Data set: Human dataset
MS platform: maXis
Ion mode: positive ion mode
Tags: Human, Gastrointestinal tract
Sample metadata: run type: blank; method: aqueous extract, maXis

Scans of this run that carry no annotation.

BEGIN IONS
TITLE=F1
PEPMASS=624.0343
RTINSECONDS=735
269.938 2
289.938 2
291.940 2
311.944 1
331.953 3
351.961 2
353.955 1
354.944 1
371.969 1
393.969 4
394.963 1
395.965 2
413.978 4
415.973 4
455.988 4
457.985 2
475.995 4
477.989 7
478.991 2
540.005 18
541.008 3
558.015 7
559.011 1
622.030 100
624.034 2
END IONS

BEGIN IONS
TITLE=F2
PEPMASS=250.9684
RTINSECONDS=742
92.073 11
106.013 12
113.960 14
114.965 15
115.959 100
116.957 11
117.999 25
131.973 11
133.970 39
153.065 10
154.990 12
156.988 15
160.988 11
167.913 16
170.935 11
177.914 12
185.927 17
187.932 11
195.105 11
201.118 11
203.937 31
206.977 12
209.880 13
218.922 10
220.903 10
224.900 13
224.927 11
229.105 11
END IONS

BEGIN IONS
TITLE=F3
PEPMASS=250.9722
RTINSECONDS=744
98.951 10
99.997 11
115.960 100
116.965 10
117.957 13
132.978 10
133.969 53
149.941 11
151.939 11
152.944 10
152.970 13
166.947 10
167.916 11
168.927 22
169.916 11
170.955 10
185.929 18
188.019 10
188.971 12
191.073 10
191.158 10
191.893 12
199.874 13
203.931 15
203.981 15
210.909 12
226.962 11
238.893 12
END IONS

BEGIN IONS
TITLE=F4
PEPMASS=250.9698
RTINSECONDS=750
91.056 6
97.991 7
99.986 7
113.965 12
115.959 100
117.954 6
124.926 6
133.970 29
134.972 13
142.973 6
149.905 6
156.987 6
162.880 6
164.983 12
167.914 11
168.032 7
168.921 6
170.950 8
180.147 8
185.927 11
188.881 7
188.972 7
195.102 7
207.863 7
225.044 12
226.890 6
234.154 6
237.981 6
END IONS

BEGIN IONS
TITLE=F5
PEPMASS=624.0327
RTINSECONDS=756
125.990 1
269.934 2
287.948 1
289.941 2
290.927 1
291.937 2
329.957 2
331.951 3
333.947 1
351.959 2
352.945 2
373.962 1
393.970 6
413.975 3
415.973 4
455.989 5
457.979 1
475.992 4
477.989 8
540.006 19
541.010 3
558.017 5
622.029 100
624.035 3
END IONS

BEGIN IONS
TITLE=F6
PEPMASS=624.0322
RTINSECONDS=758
287.949 1
289.941 1
290.925 1
311.945 1
331.954 2
351.960 2
353.956 1
393.971 3
413.977 2
415.972 3
455.988 3
457.980 2
475.994 4
477.989 7
540.005 14
541.012 2
558.015 4
559.017 1
622.029 100
624.032 4
END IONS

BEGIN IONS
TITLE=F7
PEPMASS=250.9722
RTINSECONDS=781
97.969 11
104.110 12
109.068 11
114.960 8
115.960 100
115.987 9
116.957 9
118.930 7
119.054 8
126.983 9
132.043 8
133.073 7
133.968 30
153.100 9
155.089 7
158.914 9
165.916 7
167.854 8
167.919 11
170.899 9
174.006 7
180.919 9
185.934 8
192.149 10
201.017 9
202.872 8
208.939 7
235.873 8
END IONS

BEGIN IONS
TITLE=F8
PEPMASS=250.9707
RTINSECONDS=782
113.964 14
115.959 100
116.965 10
133.971 38
136.077 10
139.961 9
141.071 10
151.980 11
152.945 13
166.914 10
167.070 11
168.940 10
168.997 9
178.911 10
184.898 9
185.929 19
188.909 10
194.912 9
195.095 9
196.015 10
207.099 10
208.916 10
212.958 11
225.044 11
228.928 14
240.811 9
242.838 11
243.880 10
END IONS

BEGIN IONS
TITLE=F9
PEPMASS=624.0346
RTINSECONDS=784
274.932 1
287.949 1
289.942 2
291.934 1
331.953 2
351.960 2
352.944 1
353.955 1
393.970 4
413.975 3
415.972 2
455.986 3
457.983 2
475.993 3
477.988 7
478.983 1
540.006 15
541.008 2
558.014 5
622.029 100
624.032 3
END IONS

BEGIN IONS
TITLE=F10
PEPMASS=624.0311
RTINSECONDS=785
125.992 1
287.947 1
289.941 2
290.928 1
291.935 1
331.952 2
333.954 1
351.957 1
391.975 1
393.971 5
413.975 3
415.970 2
455.987 3
475.996 4
477.990 6
478.983 1
540.004 17
541.009 3
558.016 5
559.024 2
622.030 100
624.031 3
END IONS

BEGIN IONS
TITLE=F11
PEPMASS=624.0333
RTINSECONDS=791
204.972 1
269.936 1
289.943 1
290.928 1
291.937 1
311.946 1
329.957 1
331.955 3
333.949 1
351.961 1
373.966 2
393.970 4
395.963 1
413.975 3
415.972 3
416.954 1
455.985 5
457.986 2
475.992 4
477.988 7
478.982 1
540.005 17
541.006 2
558.016 6
622.030 100
624.034 4
END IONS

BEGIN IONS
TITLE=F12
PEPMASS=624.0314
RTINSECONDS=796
186.966 1
267.938 1
269.939 1
287.947 1
289.942 2
290.926 1
291.936 1
309.951 1
331.955 3
349.964 1
351.958 2
353.952 2
393.969 4
413.977 3
415.973 3
455.986 3
457.981 1
475.993 4
477.989 7
540.006 19
541.009 2
558.013 6
622.029 100
624.031 3
END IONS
